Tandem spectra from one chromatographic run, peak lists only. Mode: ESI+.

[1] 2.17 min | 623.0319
|mz|Rel. Int.|
|---|---|
|269.9362|7|
|289.9450|9|
|290.9268|5|
|329.9574|7|
|331.9528|13|
|351.9612|12|
|353.9539|7|
|393.9702|25|
|413.9727|17|
|415.9701|16|
|455.9876|24|
|457.9830|6|
|475.9927|23|
|477.9891|43|
|540.0055|100|
|541.0082|12|
|558.0168|36|
|623.0323|97|

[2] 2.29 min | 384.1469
|mz|Rel. Int.|
|---|---|
|114.0757|5|
|133.0714|4|
|145.1025|4|
|183.0186|4|
|188.0753|4|
|192.0884|100|
|193.0908|11|
|195.0221|7|
|211.1616|4|
|213.1146|4|
|220.0674|6|
|226.0874|4|
|229.0095|6|
|251.0518|6|
|252.0752|9|
|252.1056|29|
|327.0780|11|
|351.1096|4|

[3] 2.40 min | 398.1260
|mz|Rel. Int.|
|---|---|
|136.0583|8|
|148.0653|5|
|162.0679|13|
|184.0702|5|
|188.0571|25|
|189.0544|7|
|192.0627|5|
|206.0279|6|
|206.0686|33|
|220.0796|17|
|220.1717|6|
|234.0863|6|
|248.0791|11|
|266.0854|100|
|267.0935|12|
|268.1104|5|
|395.2754|5|
|396.1917|8|

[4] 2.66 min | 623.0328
|mz|Rel. Int.|
|---|---|
|125.9908|6|
|287.9484|6|
|289.9457|7|
|331.9480|12|
|333.9472|6|
|349.9622|5|
|351.9593|12|
|393.9692|23|
|413.9735|16|
|415.9734|19|
|455.9870|24|
|457.9846|7|
|475.9936|23|
|477.9911|45|
|540.0064|100|
|541.0120|14|
|558.0149|41|
|623.0312|96|

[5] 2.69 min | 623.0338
|mz|Rel. Int.|
|---|---|
|269.9329|5|
|287.9458|5|
|289.9422|7|
|331.9536|11|
|333.9509|5|
|351.9601|10|
|393.9678|21|
|413.9730|13|
|415.9715|13|
|455.9865|19|
|457.9816|7|
|475.9959|23|
|477.9899|41|
|540.0064|100|
|541.0096|13|
|558.0164|35|
|559.0212|5|
|623.0330|79|

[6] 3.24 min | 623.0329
|mz|Rel. Int.|
|---|---|
|125.9939|5|
|289.9413|6|
|329.9590|5|
|331.9526|12|
|333.9482|5|
|351.9641|9|
|393.9693|24|
|395.9661|5|
|413.9773|14|
|415.9698|15|
|455.9879|20|
|457.9833|7|
|475.9954|22|
|477.9904|37|
|540.0074|100|
|541.0099|9|
|558.0191|35|
|623.0331|83|

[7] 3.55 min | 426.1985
|mz|Rel. Int.|
|---|---|
|114.0682|11|
|127.0735|5|
|149.0644|4|
|159.0809|5|
|164.0555|6|
|205.0833|4|
|234.0856|6|
|234.1355|100|
|235.1356|15|
|251.1199|5|
|255.1248|6|
|262.1273|9|
|281.1322|6|
|294.1041|5|
|294.1505|25|
|336.1427|7|
|424.1710|4|
|424.2235|4|

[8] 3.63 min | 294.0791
|mz|Rel. Int.|
|---|---|
|111.0654|4|
|115.0526|4|
|119.0919|5|
|126.0288|5|
|131.0902|4|
|137.0978|4|
|139.0831|4|
|141.0702|47|
|142.0710|11|
|164.0709|4|
|169.0650|100|
|170.0709|23|
|184.0686|4|
|218.0909|12|
|220.0646|4|
|221.0504|4|
|239.1418|4|
|260.1079|5|

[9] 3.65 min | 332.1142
|mz|Rel. Int.|
|---|---|
|117.0696|3|
|119.0878|3|
|123.0805|3|
|126.0245|4|
|137.0972|59|
|138.0989|7|
|155.0828|3|
|161.0976|4|
|163.1177|3|
|165.0924|100|
|166.0970|10|
|179.1091|10|
|207.1006|6|
|208.1111|3|
|240.0908|5|
|253.1942|3|
|255.1120|16|
|256.1174|4|

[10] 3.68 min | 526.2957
|mz|Rel. Int.|
|---|---|
|145.1019|15|
|161.0980|21|
|234.1117|17|
|253.1974|39|
|254.1882|17|
|271.2113|46|
|279.2135|23|
|283.2012|16|
|295.2124|28|
|296.2176|18|
|297.2166|35|
|312.2296|30|
|313.2138|23|
|314.2389|39|
|330.2119|16|
|330.2429|47|
|331.2216|100|
|332.2496|25|

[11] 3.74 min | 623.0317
|mz|Rel. Int.|
|---|---|
|269.9369|6|
|287.9442|5|
|289.9426|8|
|290.9267|6|
|331.9526|12|
|351.9565|11|
|353.9464|5|
|393.9694|23|
|413.9766|15|
|415.9727|13|
|455.9887|21|
|457.9802|5|
|475.9952|26|
|477.9891|38|
|540.0063|100|
|541.0096|11|
|558.0163|34|
|623.0320|95|

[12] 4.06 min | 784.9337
|mz|Rel. Int.|
|---|---|
|337.2488|17|
|338.2537|7|
|395.2553|7|
|413.2615|6|
|462.2668|100|
|463.2657|24|
|464.2742|8|
|480.2764|41|
|481.2749|10|
|498.2860|26|
|499.2937|7|
|502.2598|10|
|516.3004|7|
|520.2678|23|
|521.2637|7|
|538.2800|100|
|539.2815|31|
|540.2857|12|

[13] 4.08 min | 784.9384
|mz|Rel. Int.|
|---|---|
|337.2527|14|
|338.2511|4|
|395.2547|6|
|413.2649|8|
|462.2667|100|
|463.2666|28|
|464.2679|8|
|480.2781|42|
|481.2795|13|
|498.2865|20|
|499.2894|8|
|502.2629|9|
|516.3005|9|
|520.2712|20|
|521.2659|5|
|538.2797|97|
|539.2849|32|
|540.2804|9|

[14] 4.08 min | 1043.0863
|mz|Rel. Int.|
|---|---|
|462.2661|68|
|463.2692|23|
|464.2607|8|
|480.2742|70|
|481.2824|21|
|482.2740|6|
|498.2900|78|
|499.2870|21|
|500.2885|7|
|516.2971|52|
|517.3011|13|
|520.2683|7|
|538.2800|100|
|539.2820|27|
|540.2833|9|
|1031.5970|48|
|1032.5962|29|
|1033.5984|19|

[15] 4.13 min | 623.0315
|mz|Rel. Int.|
|---|---|
|287.9434|5|
|289.9410|5|
|290.9252|5|
|329.9564|4|
|331.9518|13|
|351.9608|9|
|353.9535|5|
|393.9698|26|
|413.9758|14|
|415.9722|15|
|455.9870|18|
|457.9819|7|
|475.9935|20|
|477.9886|36|
|540.0060|100|
|541.0081|11|
|558.0169|31|
|623.0299|92|

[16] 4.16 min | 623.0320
|mz|Rel. Int.|
|---|---|
|287.9480|5|
|289.9407|8|
|290.9249|4|
|331.9522|12|
|351.9601|11|
|353.9559|5|
|393.9707|22|
|413.9759|15|
|415.9714|15|
|455.9866|17|
|457.9831|7|
|475.9951|25|
|477.9883|38|
|478.9850|5|
|540.0047|100|
|541.0090|12|
|558.0165|33|
|623.0307|88|

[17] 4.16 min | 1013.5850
|mz|Rel. Int.|
|---|---|
|319.2378|2|
|337.2498|16|
|338.2559|4|
|462.2648|100|
|463.2705|29|
|464.2650|8|
|480.2760|46|
|481.2780|13|
|482.2805|4|
|498.2878|23|
|499.2876|8|
|500.2933|2|
|516.2979|8|
|517.3064|3|

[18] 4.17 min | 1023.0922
|mz|Rel. Int.|
|---|---|
|337.2484|4|
|462.2664|95|
|463.2713|27|
|464.2631|7|
|480.1378|3|
|480.2767|85|
|481.2806|27|
|482.2750|8|
|498.2875|100|
|499.2888|31|
|500.2909|12|
|516.2962|53|
|517.3029|18|
|518.2947|5|
|1013.5863|21|
|1014.5827|13|
|1015.5630|5|
|1015.5842|5|

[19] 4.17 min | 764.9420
|mz|Rel. Int.|
|---|---|
|126.0234|2|
|227.1445|2|
|319.2435|3|
|337.2501|19|
|338.2552|5|
|462.2649|100|
|463.2695|32|
|464.2670|8|
|480.2763|47|
|481.2789|15|
|482.2787|4|
|498.2876|24|
|499.2895|7|
|500.2871|3|
|516.3007|7|
|517.3009|3|

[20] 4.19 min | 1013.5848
|mz|Rel. Int.|
|---|---|
|319.2419|4|
|337.2533|17|
|338.2518|4|
|462.2657|100|
|463.2689|28|
|464.2672|10|
|480.2766|42|
|481.2815|14|
|482.2779|4|
|498.2880|21|
|499.2878|4|
|516.2980|5|

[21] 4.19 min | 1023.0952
|mz|Rel. Int.|
|---|---|
|337.2496|7|
|462.2668|85|
|463.2721|29|
|464.2697|8|
|465.2736|3|
|480.2769|92|
|481.2809|30|
|482.2825|8|
|498.2860|100|
|499.2915|30|
|500.2891|8|
|501.2870|3|
|516.2967|55|
|517.2999|15|
|518.2975|6|
|1013.5790|16|
|1014.5909|14|
|1015.5917|6|

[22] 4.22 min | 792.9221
|mz|Rel. Int.|
|---|---|
|337.2514|23|
|338.2585|4|
|462.2646|100|
|463.2708|29|
|464.2627|11|
|480.2765|43|
|481.2791|20|
|482.2801|4|
|498.2824|19|
|499.2910|7|
|500.2135|9|
|516.3062|9|
|518.2151|5|
|520.2337|4|
|520.2726|8|
|538.2822|27|
|539.2719|7|
|554.2455|5|

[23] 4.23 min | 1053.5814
|mz|Rel. Int.|
|---|---|
|337.2532|19|
|462.2664|100|
|463.2655|37|
|464.2712|13|
|480.2824|87|
|481.2787|29|
|482.2769|10|
|498.2862|45|
|499.2900|15|
|500.2173|10|
|502.2666|9|
|516.2988|21|
|520.2720|33|
|521.2728|12|
|538.2797|85|
|539.2854|29|
|540.2763|8|
|560.2578|12|

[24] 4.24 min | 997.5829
|mz|Rel. Int.|
|---|---|
|126.0233|3|
|337.2501|2|
|339.2657|2|
|462.2659|12|
|463.2688|4|
|464.2806|100|
|465.2848|27|
|466.2822|7|
|480.2760|24|
|481.2791|8|
|482.2899|17|
|483.2948|4|
|498.2859|9|
|499.2907|2|
|500.2997|3|

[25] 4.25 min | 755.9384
|mz|Rel. Int.|
|---|---|
|208.0648|3|
|337.2510|13|
|338.2503|3|
|462.2638|53|
|463.2687|15|
|464.2811|100|
|465.2845|27|
|466.2790|7|
|480.2761|33|
|481.2815|9|
|482.2897|12|
|483.2749|3|
|498.2880|16|
|499.2940|4|
|500.3017|4|
|516.2951|4|
|520.2650|4|
|522.2827|3|

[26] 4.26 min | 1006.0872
|mz|Rel. Int.|
|---|---|
|462.2665|15|
|464.2811|100|
|465.2841|65|
|466.2820|47|
|467.2827|19|
|480.2768|14|
|482.2931|39|
|483.2958|22|
|484.2925|18|
|485.2933|7|
|498.2895|15|
|500.3003|15|
|501.3064|7|
|502.3044|5|
|516.2982|9|
|522.2851|7|
|999.6012|6|
|1001.6047|5|

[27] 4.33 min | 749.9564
|mz|Rel. Int.|
|---|---|
|339.2683|3|
|464.2809|100|
|465.2842|31|
|466.2824|9|
|482.2922|12|
|483.2962|4|
|500.2999|2|

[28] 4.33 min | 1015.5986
|mz|Rel. Int.|
|---|---|
|337.2523|14|
|462.2666|95|
|463.2723|30|
|464.2807|100|
|465.2847|32|
|466.2838|9|
|480.2765|39|
|481.2819|12|
|482.2900|15|
|486.2642|9|
|498.2875|21|
|499.2916|6|
|504.2767|9|
|505.2780|5|
|516.2961|7|
|522.2836|23|
|523.2875|13|
|524.2839|6|

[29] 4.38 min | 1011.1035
|mz|Rel. Int.|
|---|---|
|462.2658|21|
|464.2816|100|
|465.2828|31|
|466.2855|12|
|480.2750|17|
|482.2912|45|
|483.2941|15|
|484.2896|4|
|498.2881|17|
|500.3036|17|
|501.3092|4|
|504.2767|7|
|516.2980|8|
|522.2845|71|
|523.2896|24|
|524.2861|6|
|999.6063|9|
|1000.6108|6|

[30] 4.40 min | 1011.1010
|mz|Rel. Int.|
|---|---|
|462.2666|17|
|464.2824|100|
|465.2849|30|
|466.2819|10|
|480.2760|14|
|482.2921|41|
|483.2947|14|
|484.2989|4|
|498.2880|13|
|500.3003|14|
|501.3021|4|
|504.2744|7|
|516.3010|7|
|522.2845|69|
|523.2886|23|
|524.2856|9|
|999.6051|8|
|1000.6067|5|

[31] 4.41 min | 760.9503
|mz|Rel. Int.|
|---|---|
|148.0031|3|
|208.0646|3|
|339.2617|3|
|462.2661|11|
|464.2811|100|
|465.2824|31|
|466.2837|10|
|480.2773|4|
|482.2920|15|
|483.3019|3|
|486.2648|22|
|487.2605|6|
|500.3004|5|
|504.2746|22|
|505.2752|6|
|522.2847|54|
|523.2873|14|
|524.2874|6|

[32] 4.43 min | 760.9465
|mz|Rel. Int.|
|---|---|
|148.0059|4|
|339.2680|3|
|462.2622|8|
|464.2819|100|
|465.2840|28|
|466.2851|11|
|480.2811|3|
|482.2932|11|
|483.2954|4|
|486.2641|23|
|487.2659|6|
|488.2534|3|
|500.3031|4|
|504.2736|20|
|505.2774|6|
|522.2836|49|
|523.2875|16|
|524.2880|4|

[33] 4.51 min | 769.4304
|mz|Rel. Int.|
|---|---|
|135.1167|3|
|201.1643|6|
|215.1750|3|
|321.2556|3|
|339.2658|5|
|354.1824|3|
|462.2556|3|
|464.2806|100|
|465.2849|38|
|466.2738|10|
|467.2791|3|
|482.2907|7|
|486.2663|9|
|502.2234|7|
|504.2711|8|
|522.2864|20|
|523.2805|6|
|538.2789|3|

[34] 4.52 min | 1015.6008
|mz|Rel. Int.|
|---|---|
|462.2639|26|
|463.2736|9|
|464.2811|100|
|465.2827|30|
|466.2837|12|
|480.2761|12|
|481.2801|4|
|482.2887|11|
|483.2932|6|
|486.2653|8|
|487.2600|4|
|498.2852|8|
|504.2750|9|
|505.2722|4|
|522.2841|30|
|523.2877|14|
|524.2935|7|
|965.4989|4|

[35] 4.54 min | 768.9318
|mz|Rel. Int.|
|---|---|
|149.1348|3|
|201.1667|3|
|208.0652|3|
|339.2643|3|
|464.2813|100|
|465.2849|35|
|466.2861|10|
|467.2917|3|
|482.1953|3|
|482.2448|4|
|482.2921|15|
|486.2598|12|
|487.2713|4|
|502.2196|9|
|504.2773|7|
|522.2841|25|
|523.2820|5|
|538.2654|2|

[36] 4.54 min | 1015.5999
|mz|Rel. Int.|
|---|---|
|337.2499|5|
|462.2661|29|
|463.2681|10|
|464.2805|100|
|465.2865|34|
|466.2866|13|
|480.2726|11|
|482.2932|17|
|483.2952|5|
|486.2616|8|
|487.2689|4|
|498.2852|8|
|500.2985|4|
|504.2736|10|
|522.2858|26|
|523.2920|13|
|524.2886|6|
|965.5242|4|

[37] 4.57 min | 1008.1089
|mz|Rel. Int.|
|---|---|
|462.2655|10|
|464.2827|100|
|465.2845|33|
|466.2824|15|
|467.2866|10|
|480.2759|7|
|482.2910|47|
|483.2954|19|
|484.2901|6|
|498.2904|9|
|500.3022|16|
|501.3065|7|
|504.2739|9|
|522.2853|74|
|523.2907|22|
|524.2851|7|
|999.6031|11|
|1000.6030|5|

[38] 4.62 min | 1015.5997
|mz|Rel. Int.|
|---|---|
|337.2500|5|
|462.2661|36|
|463.2699|10|
|464.2805|100|
|465.2859|33|
|466.2831|10|
|480.2767|12|
|481.2803|4|
|482.2894|14|
|483.2941|4|
|486.2615|8|
|498.2873|8|
|500.3057|4|
|504.2764|8|
|522.2852|24|
|523.2885|11|
|524.2886|4|
|965.4982|4|

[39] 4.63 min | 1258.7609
|mz|Rel. Int.|
|---|---|
|464.2814|100|
|465.2847|37|
|466.2826|13|
|482.2940|86|
|483.2939|25|
|498.2931|7|
|500.3028|51|
|501.3137|15|
|516.2993|7|
|522.2865|71|
|523.2886|20|
|999.6102|52|
|1000.6058|37|
|1001.6016|18|
|1015.6072|7|
|1021.5833|29|
|1022.5922|18|
|1023.5865|10|

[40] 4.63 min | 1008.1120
|mz|Rel. Int.|
|---|---|
|462.2655|8|
|464.2814|100|
|465.2865|32|
|466.2832|17|
|467.2825|7|
|480.2764|6|
|482.2913|42|
|483.2954|18|
|484.2912|5|
|498.2953|7|
|500.3036|22|
|501.3138|7|
|504.2764|7|
|516.2907|5|
|522.2851|73|
|523.2894|19|
|524.2879|5|
|999.5980|8|

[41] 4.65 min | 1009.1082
|mz|Rel. Int.|
|---|---|
|462.2710|6|
|464.2810|100|
|465.2852|30|
|466.2836|9|
|480.2756|7|
|482.2921|49|
|483.2921|13|
|484.3020|3|
|498.2857|6|
|500.3066|17|
|501.3057|6|
|504.2787|5|
|516.2996|4|
|522.2851|61|
|523.2873|17|
|524.2914|6|
|999.6042|9|
|1000.6125|5|

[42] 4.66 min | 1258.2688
|mz|Rel. Int.|
|---|---|
|464.2835|100|
|465.2855|32|
|482.2939|70|
|483.2958|24|
|498.2860|8|
|500.3051|42|
|501.2998|10|
|516.2988|9|
|522.2852|52|
|523.2891|15|
|999.6027|52|
|1000.6131|30|
|1001.6019|15|
|1015.5951|8|
|1021.5861|22|
|1022.5546|9|
|1022.5982|10|
|1023.5944|11|

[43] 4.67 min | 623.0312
|mz|Rel. Int.|
|---|---|
|287.9471|5|
|289.9435|8|
|290.9275|6|
|331.9532|13|
|351.9598|9|
|393.9696|26|
|395.9641|5|
|413.9766|16|
|415.9723|16|
|455.9889|22|
|457.9835|7|
|475.9932|24|
|477.9885|41|
|478.9872|6|
|540.0055|100|
|541.0096|12|
|558.0165|38|
|623.0323|93|

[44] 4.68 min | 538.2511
|mz|Rel. Int.|
|---|---|
|135.1206|4|
|148.0073|10|
|184.0736|7|
|189.1282|4|
|217.1920|5|
|237.2097|4|
|385.2995|4|
|395.2481|7|
|399.3121|4|
|400.3235|5|
|401.3324|6|
|461.3229|9|
|486.2548|5|
|502.2340|13|
|503.2404|5|
|520.2456|26|
|521.2337|4|
|538.2537|100|

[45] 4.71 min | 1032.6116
|mz|Rel. Int.|
|---|---|
|339.2618|3|
|399.3278|7|
|400.3289|3|
|417.3412|8|
|418.3358|2|
|462.2672|3|
|464.2822|100|
|465.2856|31|
|466.2828|7|
|482.2923|18|
|483.2954|5|
|484.2933|3|
|498.2876|2|
|500.3017|6|
|501.3096|2|
|522.2839|5|
|523.2891|2|
|544.2683|3|

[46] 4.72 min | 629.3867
|mz|Rel. Int.|
|---|---|
|109.0999|8|
|141.0211|26|
|145.0980|11|
|159.0300|8|
|184.0733|9|
|201.1648|8|
|213.1591|10|
|227.1764|8|
|231.1689|8|
|253.1934|11|
|255.2126|10|
|363.2980|12|
|381.3108|100|
|382.3210|20|
|399.3239|30|
|400.3217|15|
|538.2589|12|
|557.3393|8|

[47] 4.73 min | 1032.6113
|mz|Rel. Int.|
|---|---|
|399.3253|7|
|400.3289|2|
|417.3363|11|
|418.3399|3|
|464.2814|100|
|465.2845|32|
|466.2826|9|
|482.2925|20|
|483.2935|6|
|497.2907|2|
|500.3018|9|
|501.3035|3|

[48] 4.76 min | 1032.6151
|mz|Rel. Int.|
|---|---|
|339.2623|2|
|399.3253|7|
|400.3296|2|
|417.3341|12|
|418.3395|4|
|464.2807|100|
|465.2840|28|
|466.2815|7|
|479.2824|3|
|482.2931|19|
|483.2976|5|
|497.2917|4|
|500.3044|7|
|501.3057|3|

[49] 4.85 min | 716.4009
|mz|Rel. Int.|
|---|---|
|104.1084|27|
|184.0744|100|
|185.0773|6|
|258.1103|4|
|339.2855|4|
|522.3561|9|
|523.3597|3|
|540.3643|36|
|541.3691|11|
|542.3691|2|
|698.3725|3|
|716.3992|16|

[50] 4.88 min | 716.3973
|mz|Rel. Int.|
|---|---|
|104.1090|21|
|184.0737|100|
|185.0770|6|
|199.1465|3|
|247.2428|3|
|258.1098|6|
|339.2180|4|
|367.2408|5|
|373.1794|3|
|389.2211|3|
|399.2035|2|
|522.3498|10|
|523.3675|4|
|540.3632|22|
|541.3687|7|
|571.2644|4|
|582.3712|3|
|716.3896|15|

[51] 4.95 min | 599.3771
|mz|Rel. Int.|
|---|---|
|141.0212|12|
|159.0322|6|
|213.1633|9|
|215.1806|6|
|227.1813|9|
|241.1946|11|
|253.1959|24|
|254.1989|6|
|255.2128|8|
|281.2290|6|
|351.3041|43|
|352.3051|11|
|369.3134|100|
|370.3163|23|
|387.3268|31|
|388.3221|9|
|527.3487|9|
|545.3458|12|

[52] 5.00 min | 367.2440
|mz|Rel. Int.|
|---|---|
|105.0708|100|
|119.0893|61|
|129.0624|84|
|133.0694|63|
|137.0934|68|
|145.1073|59|
|157.1064|60|
|159.0881|72|
|161.1018|82|
|169.1051|60|
|171.1205|60|
|173.1316|75|
|207.0695|69|
|210.1389|62|
|212.0878|57|
|333.2295|59|
|334.2429|55|
|365.1799|59|

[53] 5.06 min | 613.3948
|mz|Rel. Int.|
|---|---|
|121.1020|3|
|145.1028|4|
|159.1204|5|
|173.1350|5|
|201.1666|3|
|215.1789|3|
|227.1816|6|
|229.1933|4|
|241.1913|3|
|253.1920|8|
|255.2092|7|
|257.2249|4|
|365.3184|100|
|366.3226|29|
|367.3253|5|
|383.3293|37|
|384.3315|13|
|401.3422|3|

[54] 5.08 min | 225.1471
|mz|Rel. Int.|
|---|---|
|107.0914|4|
|109.0570|5|
|119.0507|4|
|121.0354|11|
|129.0655|4|
|136.0766|4|
|145.0579|5|
|149.0244|100|
|150.0248|11|
|151.1466|4|
|168.0251|4|
|196.0875|5|

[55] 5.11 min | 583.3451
|mz|Rel. Int.|
|---|---|
|104.1062|3|
|148.0146|3|
|184.0714|18|
|199.0271|3|
|217.0370|12|
|266.1381|3|
|389.3015|40|
|390.2681|5|
|390.3079|10|
|391.3099|6|
|405.2929|6|
|407.3109|100|
|408.3160|26|
|409.3243|4|
|411.3077|3|
|554.2060|5|
|563.3303|3|
|581.3469|3|

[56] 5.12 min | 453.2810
|mz|Rel. Int.|
|---|---|
|119.0883|6|
|121.1023|6|
|133.1045|10|
|147.1163|6|
|161.1390|9|
|173.0640|6|
|187.1485|9|
|191.1844|7|
|225.1510|6|
|237.1439|6|
|253.1958|7|
|281.2149|7|
|341.1600|6|
|381.3166|7|
|399.3217|7|
|414.2871|6|
|451.2537|11|
|453.2826|100|

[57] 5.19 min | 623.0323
|mz|Rel. Int.|
|---|---|
|269.9368|5|
|289.9447|6|
|311.9445|5|
|329.9573|5|
|331.9539|12|
|351.9588|7|
|393.9715|22|
|413.9765|14|
|415.9691|11|
|455.9869|20|
|475.9962|19|
|477.9858|30|
|478.9924|6|
|539.9025|6|
|540.0073|100|
|541.0053|13|
|558.0164|35|
|623.0349|83|

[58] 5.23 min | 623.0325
|mz|Rel. Int.|
|---|---|
|287.9464|5|
|289.9432|6|
|329.9594|5|
|331.9528|13|
|351.9622|9|
|353.9554|5|
|393.9680|22|
|413.9753|17|
|415.9743|13|
|455.9866|18|
|457.9867|6|
|475.9930|22|
|477.9898|40|
|478.9890|5|
|540.0058|100|
|541.0098|12|
|558.0184|33|
|623.0324|98|

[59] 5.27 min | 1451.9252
|mz|Rel. Int.|
|---|---|
|466.2969|100|
|467.3003|33|
|468.2971|9|
|469.3061|2|
|484.3086|38|
|485.3137|11|
|486.3003|4|
|506.2979|3|
|967.6113|33|
|968.6208|22|
|969.6224|10|
|970.6260|4|

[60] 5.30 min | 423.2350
|mz|Rel. Int.|
|---|---|
|95.0887|4|
|107.0510|5|
|119.0860|5|
|131.0873|6|
|133.0993|4|
|135.0828|10|
|145.1026|5|
|157.1045|7|
|167.0865|4|
|171.1142|4|
|189.1303|6|
|225.1230|4|
|250.1477|5|
|310.2725|4|
|330.2426|4|
|421.2272|6|
|421.2729|7|
|423.2345|100|

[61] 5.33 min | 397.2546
|mz|Rel. Int.|
|---|---|
|95.0863|4|
|109.0678|4|
|136.1223|4|
|147.1188|5|
|161.1359|5|
|163.0708|4|
|173.1296|4|
|183.1200|9|
|189.1214|4|
|197.1353|4|
|201.1658|3|
|203.1476|5|
|253.1966|6|
|254.2060|10|
|255.2117|5|
|379.2449|4|
|395.2247|6|
|397.2547|100|

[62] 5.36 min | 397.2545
|mz|Rel. Int.|
|---|---|
|95.0893|5|
|99.0437|4|
|108.0984|3|
|125.0936|3|
|131.0866|6|
|133.0650|3|
|155.0753|3|
|161.1321|3|
|171.1192|4|
|175.1415|3|
|177.1308|3|
|184.0608|3|
|193.1986|3|
|199.1609|3|
|239.1799|3|
|255.2248|5|
|395.2416|5|
|397.2545|100|

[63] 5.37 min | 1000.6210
|mz|Rel. Int.|
|---|---|
|126.0265|3|
|341.2854|7|
|383.3210|6|
|401.3412|7|
|402.3407|4|
|462.2684|6|
|463.2848|30|
|464.2844|14|
|465.2774|4|
|466.2965|100|
|467.3004|31|
|468.2977|10|
|480.2786|3|
|481.2977|21|
|482.2950|11|
|483.2932|6|
|484.3109|6|
|485.2693|4|

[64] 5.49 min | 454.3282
|mz|Rel. Int.|
|---|---|
|98.9885|3|
|104.1089|67|
|105.1121|6|
|125.0004|20|
|143.0854|2|
|167.0722|2|
|184.0726|100|
|185.0775|4|
|186.0856|2|
|452.2755|2|
|454.3277|19|

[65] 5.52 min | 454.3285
|mz|Rel. Int.|
|---|---|
|104.0824|3|
|104.1086|56|
|105.1077|4|
|125.0036|25|
|133.1116|2|
|145.0997|4|
|149.0044|2|
|155.0076|3|
|184.0745|100|
|184.1163|2|
|185.0789|4|
|229.2027|2|
|235.0984|2|
|239.1823|2|
|280.2612|3|
|451.2369|3|
|452.2612|5|
|454.3274|17|

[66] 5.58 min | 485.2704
|mz|Rel. Int.|
|---|---|
|109.1037|8|
|126.0224|19|
|133.1047|7|
|135.1205|7|
|147.1187|7|
|149.0923|8|
|161.1369|6|
|177.1214|6|
|184.0722|35|
|199.0239|12|
|208.0636|7|
|309.2395|100|
|310.2415|11|
|323.2775|10|
|342.2975|7|
|369.2795|6|
|445.2955|25|
|446.2882|8|

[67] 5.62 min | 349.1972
|mz|Rel. Int.|
|---|---|
|107.0546|8|
|119.0841|11|
|135.1186|12|
|139.1145|4|
|157.0994|6|
|165.0906|4|
|171.1226|5|
|173.1017|7|
|173.1375|6|
|177.0990|5|
|181.0994|5|
|185.1324|5|
|189.0901|5|
|199.0967|4|
|217.1610|5|
|229.1186|5|
|237.1591|4|
|349.1989|100|

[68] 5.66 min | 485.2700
|mz|Rel. Int.|
|---|---|
|104.1091|16|
|105.0745|6|
|121.1022|6|
|125.0037|6|
|126.0228|23|
|147.1158|8|
|173.1338|8|
|177.1310|8|
|184.0737|76|
|185.0791|11|
|199.0131|11|
|201.1651|10|
|208.0557|6|
|309.1830|9|
|309.2330|100|
|310.2415|27|
|339.2625|10|
|341.2861|7|

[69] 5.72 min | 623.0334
|mz|Rel. Int.|
|---|---|
|184.0764|8|
|289.9368|7|
|323.2177|26|
|331.9556|13|
|351.9537|10|
|393.9692|27|
|413.9768|17|
|415.9738|14|
|444.3568|7|
|455.9864|16|
|457.9842|8|
|475.9935|23|
|477.9854|30|
|540.0056|92|
|541.0063|10|
|558.0161|34|
|620.3840|7|
|623.0322|100|

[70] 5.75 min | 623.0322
|mz|Rel. Int.|
|---|---|
|184.0763|7|
|269.9374|7|
|287.9485|5|
|289.9416|7|
|331.9498|8|
|351.9613|7|
|393.9664|22|
|413.9699|10|
|415.9716|15|
|455.9853|21|
|457.9868|7|
|475.9933|23|
|477.9887|40|
|478.9816|8|
|540.0034|94|
|541.0009|11|
|558.0185|31|
|623.0326|100|

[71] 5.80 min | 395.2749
|mz|Rel. Int.|
|---|---|
|95.0850|3|
|119.0893|4|
|131.0852|4|
|145.0937|3|
|151.1096|4|
|159.1191|5|
|171.1218|8|
|184.0737|7|
|189.1264|3|
|191.1079|4|
|191.1498|4|
|205.1273|5|
|207.1359|4|
|269.1591|4|
|379.2419|8|
|393.2402|7|
|393.2656|9|
|395.2751|100|

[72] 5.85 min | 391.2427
|mz|Rel. Int.|
|---|---|
|95.0530|9|
|105.0733|8|
|109.0918|9|
|119.0866|16|
|121.1032|13|
|133.0995|8|
|145.0990|9|
|147.1222|9|
|155.0879|8|
|161.1247|12|
|173.1052|8|
|175.1108|8|
|184.0726|13|
|245.2285|12|
|262.0948|8|
|263.2322|28|
|389.2276|19|
|391.2434|100|

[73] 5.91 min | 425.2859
|mz|Rel. Int.|
|---|---|
|99.0458|2|
|109.1058|2|
|126.0598|2|
|130.0676|2|
|133.0664|2|
|134.0573|2|
|143.0865|2|
|149.1361|2|
|181.0795|2|
|184.0690|6|
|197.1414|2|
|205.0905|2|
|209.1264|2|
|219.0996|2|
|263.2256|2|
|423.2251|4|
|423.2716|11|
|425.2869|100|

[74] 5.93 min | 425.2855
|mz|Rel. Int.|
|---|---|
|95.0841|1|
|99.0511|1|
|109.1094|1|
|114.0648|1|
|135.0849|1|
|145.0942|1|
|181.0976|1|
|184.0720|2|
|191.0772|1|
|199.0717|1|
|269.1382|1|
|295.1537|1|
|351.2494|2|
|369.1923|1|
|423.1957|1|
|423.2572|3|
|423.3123|1|
|425.2862|100|

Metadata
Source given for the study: animalia
Instrument: maXis
Preparation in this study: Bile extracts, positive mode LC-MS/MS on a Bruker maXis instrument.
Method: positive mode LC-MS/MS, maXis
Material: bile
Project: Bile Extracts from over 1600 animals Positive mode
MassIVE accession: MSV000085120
